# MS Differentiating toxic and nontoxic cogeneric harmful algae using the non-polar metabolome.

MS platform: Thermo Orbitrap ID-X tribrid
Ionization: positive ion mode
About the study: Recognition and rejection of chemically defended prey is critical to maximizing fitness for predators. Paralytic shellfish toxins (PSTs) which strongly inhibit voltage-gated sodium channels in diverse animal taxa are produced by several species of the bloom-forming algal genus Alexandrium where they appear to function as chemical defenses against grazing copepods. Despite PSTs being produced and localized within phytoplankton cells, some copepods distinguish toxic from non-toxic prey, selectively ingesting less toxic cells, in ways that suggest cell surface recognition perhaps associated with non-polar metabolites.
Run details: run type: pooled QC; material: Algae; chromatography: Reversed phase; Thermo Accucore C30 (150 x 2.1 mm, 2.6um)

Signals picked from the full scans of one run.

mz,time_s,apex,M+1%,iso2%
1482.272,488,1.6e6,109,46
992.864,488,1.0e6,-,-
1456.257,488,8.1e5,107,61
928.775,488,5.9e5,84,-
1476.073,488,5.4e5,-,-
980.864,489,4.1e6,70,-
1623.441,489,2.2e6,117,72
757.693,489,1.9e6,27,-
944.770,489,1.7e6,48,-
854.760,489,1.5e6,68,-
1024.833,489,1.5e6,79,38
707.589,489,1.1e6,-,-
742.675,489,9.0e5,-,-
726.643,489,8.5e5,-,-
547.472,489,6.3e5,-,-
852.713,489,1.6e6,-,-
1726.494,489,1.6e6,-,-
1553.349,489,1.4e6,118,68
875.789,489,1.1e6,86,-
1090.904,489,9.8e5,94,41
741.654,489,9.4e5,54,-
1776.509,489,8.1e5,-,-
925.805,489,7.2e5,-,-
1750.495,489,5.7e5,-,-
1388.176,490,3.7e6,96,43
727.638,490,2.7e6,40,-
1579.364,490,2.7e6,119,86
1650.462,490,1.9e6,71,24
1699.475,490,1.9e6,101,-
1534.304,490,1.2e6,112,56
1584.319,490,1.2e6,78,56
1068.895,490,1.1e6,62,-
1088.884,490,8.5e5,-,-
1082.911,490,7.6e5,63,-
1086.869,490,6.9e5,-,-
1558.304,490,6.6e5,92,-
1629.403,490,6.3e5,-,-
1732.429,490,5.9e5,-,-
1144.926,490,5.6e5,62,-
756.690,490,3.1e6,-,-
1508.288,490,2.0e6,126,70
955.852,490,1.4e6,-,-
1132.927,490,1.3e6,102,38
1118.911,491,1.9e6,89,33
773.716,491,1.1e6,-,-
849.774,491,8.0e5,-,-
825.694,492,3.9e6,53,13
1053.788,492,1.4e6,92,42
982.822,492,1.3e6,59,32
894.812,492,8.8e5,62,-
1190.932,492,1.7e6,80,47
1114.901,492,1.4e6,86,39
1214.932,492,1.2e6,98,-
1202.911,493,1.4e6,94,45
958.822,493,1.2e6,67,40
1822.497,493,7.8e5,122,-
1605.381,493,7.2e5,84,-
1794.485,494,3.7e6,168,-
972.801,494,2.4e6,72,-
900.793,494,1.9e6,-,-
968.865,494,1.1e6,-,-
904.776,494,9.0e5,-,-
1556.367,494,5.7e5,61,-
954.791,494,3.1e6,81,23
929.836,494,7.3e5,-,-
1170.943,494,7.2e5,62,-
900.802,495,2.0e6,72,-
1088.885,495,1.8e6,66,-
1782.475,495,1.3e6,99,64
976.833,495,1.1e6,-,-
1834.500,495,1.2e6,-,-
1879.569,495,1.1e6,144,-
964.833,495,1.1e6,71,-
919.844,495,1.0e6,-,-
964.816,495,7.4e5,-,-
1707.451,495,6.3e5,-,-
1675.475,496,2.2e6,142,99
928.833,496,1.2e6,-,-
1699.476,496,1.1e6,106,-
1004.864,496,9.6e5,-,-
1762.529,496,6.6e5,-,-
851.710,496,2.8e6,-,-
1832.493,496,1.8e6,-,-
975.812,496,1.6e6,-,-
1808.485,496,1.5e6,-,-
551.503,496,1.2e6,-,-
876.783,496,9.2e5,-,-
853.716,496,8.6e5,-,-
856.776,497,4.3e6,49,-
173.449,497,2.3e6,-,-
577.519,497,2.1e6,46,-
173.448,497,1.7e6,-,-
623.504,497,1.5e6,-,-
1756.463,497,1.2e6,102,101
902.818,497,9.7e5,89,-
910.786,497,7.7e5,-,-
1858.508,497,7.6e5,107,-
944.719,497,5.9e5,-,-
952.832,498,1.9e6,96,-
963.813,498,1.3e6,-,-
1166.932,498,1.3e6,80,42
936.802,498,9.0e5,-,-
1835.503,498,9.0e5,-,-
1218.955,498,8.1e5,-,-
782.724,498,8.0e5,-,-
1851.313,498,7.3e5,-,-
978.848,498,3.4e6,74,-
1009.889,498,2.8e6,-,-
1833.497,498,2.3e6,-,-
1731.450,498,1.0e6,-,-
875.790,498,8.9e5,-,-
1735.517,498,8.3e5,98,92
938.817,498,7.0e5,83,-
900.783,499,2.8e6,-,-
1806.478,499,1.8e6,148,-
808.739,499,1.2e6,59,-
1809.491,499,8.4e5,-,-
1780.462,499,8.3e5,96,-
1739.514,499,5.4e5,-,-
1051.852,499,9.0e5,-,-
1152.895,500,2.4e6,73,44
1050.849,500,8.0e5,-,-
943.715,500,7.4e5,-,-
908.807,500,3.2e6,66,25
1216.948,500,1.8e6,81,-
1898.514,500,1.5e6,-,-
1879.569,500,9.2e5,-,-
1881.575,500,6.9e5,-,-
1868.503,501,2.5e6,-,-
1896.515,501,7.4e5,104,-
1940.581,501,6.6e5,131,-
1058.911,501,2.2e6,82,26
834.755,501,1.2e6,66,-
1002.848,501,1.0e6,56,-
979.772,502,3.2e6,69,25
953.757,502,3.0e6,79,26
1044.895,502,2.6e6,81,28
1192.948,502,1.9e6,78,36
1242.963,502,1.1e6,97,-
458.420,502,6.7e5,-,-
492.405,503,2.3e6,37,6
1003.772,503,7.9e5,71,-
1142.932,503,8.9e5,-,-
413.266,504,6.7e5,-,-
929.757,504,3.5e6,65,27
994.880,504,2.9e6,75,25
1008.895,504,2.5e6,68,27
1026.848,504,8.1e5,55,-
968.864,505,1.6e6,64,31
860.770,505,1.4e6,65,22
903.741,505,1.2e6,66,23
1126.880,505,1.2e6,77,27
1090.901,505,1.1e6,92,-
878.729,505,1.1e6,-,-
982.880,505,9.5e5,77,32
1005.788,505,5.4e5,74,-
942.848,506,2.2e6,62,-
882.791,506,1.6e6,-,-
1729.522,506,1.1e6,111,66
957.868,506,1.1e6,-,-
1735.481,506,6.4e5,-,-
1708.462,506,5.5e5,76,-
880.797,506,1.2e6,60,-
1703.507,506,1.1e6,162,-
1755.537,506,1.1e6,113,-
875.781,507,3.4e6,-,-
904.833,507,3.3e6,69,-
854.759,507,2.7e6,-,-
890.817,507,1.8e6,41,-
1677.491,507,8.8e5,123,-
1684.462,507,2.5e6,152,80
889.797,507,1.0e6,-,-
1809.537,507,8.3e5,106,92
1632.431,508,4.5e6,122,70
864.784,508,8.8e5,-,-
865.805,508,8.6e5,-,-
523.472,509,3.2e6,30,-
577.519,509,3.0e6,17,-
855.763,509,1.6e6,42,-
603.535,509,9.3e5,54,-
1024.833,509,2.2e6,70,-
1607.418,509,1.7e6,-,-
1213.031,509,7.0e5,-,-
910.786,509,5.9e5,-,-
878.817,510,2.8e6,80,-
851.789,510,2.0e6,41,-
863.781,510,1.2e6,-,-
1576.447,510,8.2e5,-,-
805.728,510,5.7e5,-,-
804.744,510,5.4e5,-,-
1942.522,510,2.3e6,-,-
173.448,510,1.5e6,-,-
916.797,510,1.1e6,74,-
1974.530,510,5.3e5,-,-
880.833,511,3.6e6,63,25
1140.916,511,1.7e6,87,-
864.802,511,1.3e6,-,-
1606.415,511,1.3e6,-,-
858.791,511,1.2e6,42,-
909.858,511,1.0e6,-,-
1608.422,511,9.9e5,-,-
1280.958,511,9.0e5,102,-
1214.035,511,7.3e5,-,-
1971.534,511,6.1e5,109,-
908.807,511,3.4e6,71,-
1705.522,511,2.9e6,132,86
801.694,511,1.4e6,67,-
1729.522,511,6.7e5,-,-
895.697,511,5.5e5,-,-
882.791,512,2.7e6,64,24
906.791,512,5.8e5,78,-
1731.536,512,1.5e6,99,77
1036.869,512,1.3e6,61,-
930.849,512,1.1e6,37,-
575.504,512,8.5e5,-,-
886.786,512,7.6e5,-,-
1736.492,512,6.9e5,-,-
927.812,512,5.4e5,-,-
972.801,513,4.3e6,63,-
1710.477,513,1.1e6,123,71
968.864,513,7.9e5,86,-
1218.963,513,6.7e5,71,-
902.817,514,1.8e6,64,-
1092.917,514,2.1e6,79,32
1117.920,514,1.6e6,33,-
881.748,514,1.1e6,-,-
903.741,514,8.3e5,78,-
1268.979,514,6.3e5,82,-
982.880,515,5.2e5,86,-
1147.888,515,1.0e6,86,-
1097.872,515,6.1e5,75,30
1142.932,516,4.0e6,77,-
1224.989,516,1.2e6,107,47
1121.872,516,5.3e5,85,-
1159.866,517,2.6e6,79,39
1116.917,517,1.8e6,-,-
1239.005,517,1.2e6,87,38
1198.974,517,9.6e5,97,54
1212.989,517,7.7e5,106,54
492.405,517,2.3e6,-,-
976.833,517,2.2e6,74,-
862.786,517,1.9e6,57,-
830.760,517,1.6e6,55,17
1133.851,517,1.5e6,98,44
980.900,519,1.5e6,60,28
970.880,519,1.1e6,46,-
915.778,519,8.8e5,61,-
994.916,519,8.4e5,87,32
1066.901,519,5.6e5,-,-
955.772,520,2.8e6,78,29
946.871,520,2.1e6,-,-
903.821,520,1.1e6,33,-
1756.541,520,8.7e5,82,32
1807.569,520,8.0e5,127,92
1731.537,520,6.7e5,162,79
905.757,520,6.1e5,78,-
1742.562,520,5.9e5,68,-
930.848,520,5.4e5,83,-
959.883,520,4.6e6,37,10
1020.895,520,4.1e6,80,24
880.745,520,3.7e6,-,-
1034.911,520,3.2e6,66,30
836.771,520,2.9e6,-,-
1781.554,520,2.3e6,116,79
954.885,520,1.7e6,65,29
978.848,520,1.4e6,61,-
1078.895,520,1.1e6,81,38
889.762,520,7.7e5,61,19
981.868,520,6.6e5,-,-
968.900,521,1.0e6,85,33
1831.569,521,1.8e6,126,84
1857.585,521,1.0e6,137,86
1786.509,521,7.6e5,125,76
974.817,522,3.8e6,75,-
837.774,522,1.9e6,28,-
953.837,522,1.5e6,37,-
810.755,522,8.3e5,63,-
1836.525,522,6.8e5,100,100
980.864,522,6.6e5,-,-
947.874,522,6.6e5,-,-
1040.885,522,6.1e5,-,-
966.849,522,5.5e5,75,-
898.786,522,4.0e6,68,-
945.731,522,5.7e5,-,-
754.729,523,9.3e5,54,-
1072.927,525,4.7e6,74,32
1086.942,525,3.2e6,86,33
492.405,525,2.6e6,-,-
808.775,525,7.5e5,59,17
981.788,525,2.6e6,70,28
856.775,525,2.2e6,64,23
1118.932,526,2.8e6,79,29
1046.911,526,2.1e6,79,32
1060.927,526,1.6e6,71,33
1123.887,526,8.2e5,80,23
458.420,526,7.7e5,-,-
1026.848,527,9.6e5,85,-
1070.932,527,5.2e5,100,-
1144.948,527,2.1e6,90,35
369.352,527,2.1e6,27,-
413.266,527,1.1e6,28,-
1416.159,527,9.8e5,100,46
493.408,527,9.0e5,-,-
1149.903,527,6.8e5,81,38
1168.948,528,3.3e6,85,-
1194.964,528,1.3e6,95,39
1042.901,528,9.7e5,67,-
719.574,528,7.7e5,57,22
1173.903,528,7.5e5,94,32
1000.833,528,1.5e6,80,-
860.807,528,5.9e5,52,19
952.833,529,1.2e6,63,-
1578.342,530,6.1e5,103,69
926.817,530,3.7e6,69,22
907.772,530,1.5e6,65,20
1573.387,530,1.4e6,116,60
897.731,530,8.0e5,68,-
905.824,530,5.6e5,-,-
972.895,531,2.7e6,84,30
986.911,531,1.6e6,81,35
173.449,531,7.3e5,-,-
1766.539,531,7.0e5,87,-
950.748,531,5.9e5,-,-
1740.525,531,3.8e6,99,66
1761.584,531,3.2e6,117,76
932.864,531,3.1e6,71,-
908.807,531,2.0e6,89,-
1760.572,531,7.5e5,-,-
859.769,531,5.9e5,-,-
918.849,532,1.4e6,63,-
917.828,532,1.2e6,60,-
949.744,532,7.4e5,-,-
929.828,532,6.5e5,64,-
1714.509,533,4.3e6,144,84
906.848,533,2.5e6,87,-
1742.563,533,1.5e6,65,31
891.812,533,1.1e6,73,-
552.507,533,1.1e6,-,-
603.535,533,1.0e6,-,-
1242.067,533,6.8e5,-,-
890.817,533,5.6e5,-,-
832.776,533,2.9e6,43,-
551.503,533,1.7e6,-,-
892.833,533,1.2e6,51,-
1741.560,533,8.4e5,-,-
1716.548,533,7.8e5,82,42
952.869,533,7.1e5,-,-
880.824,533,5.6e5,-,-
906.849,534,3.8e6,56,-
173.448,534,1.3e6,-,-
1657.523,535,4.4e6,104,58
1688.494,535,3.7e6,116,67
962.854,535,9.5e5,63,-
1069.920,535,8.8e5,61,-
1241.063,535,6.7e5,-,-
923.729,535,8.2e5,-,-
1770.595,535,7.9e5,-,-
894.848,536,3.6e6,79,26
886.822,536,3.2e6,59,20
1662.478,536,8.7e5,103,-
1007.920,536,8.1e5,-,-
778.765,536,6.4e5,-,-
908.864,536,2.5e6,54,-
1172.970,536,2.1e6,-,-
1096.947,536,6.6e5,-,-
1497.355,536,5.6e5,111,-
1120.948,537,4.0e6,76,31
829.726,537,1.6e6,54,-
1026.848,537,1.3e6,73,28
1068.917,537,9.1e5,-,-
1097.951,537,7.3e5,42,-
1006.916,537,6.8e5,-,-
1311.172,537,6.2e5,91,53
1002.848,537,1.5e6,70,35
664.603,537,7.0e5,46,-
871.716,537,5.4e5,52,-
1173.974,538,5.9e5,-,-
926.817,538,3.8e6,77,23
978.864,538,1.2e6,81,23
1125.903,538,1.2e6,72,-
1199.998,538,5.2e5,47,-
1175.919,539,1.6e6,90,40
1241.042,539,6.7e5,90,38
804.781,540,1.3e6,46,14
874.859,541,7.7e5,70,-
888.874,541,5.9e5,66,18
742.650,541,6.9e5,49,14
822.755,542,5.6e5,-,-
922.786,542,5.3e5,-,-
1161.882,542,8.1e5,81,31
1147.967,543,1.9e6,40,-
884.807,543,7.2e5,65,-
1151.919,543,7.5e5,78,35
1099.888,544,7.9e5,79,-
1146.963,544,2.3e6,-,-
1094.932,544,2.2e6,90,-
1198.986,544,1.4e6,-,-
1201.934,544,1.0e6,85,-
1196.979,545,3.4e6,-,-
1028.864,545,2.4e6,73,23
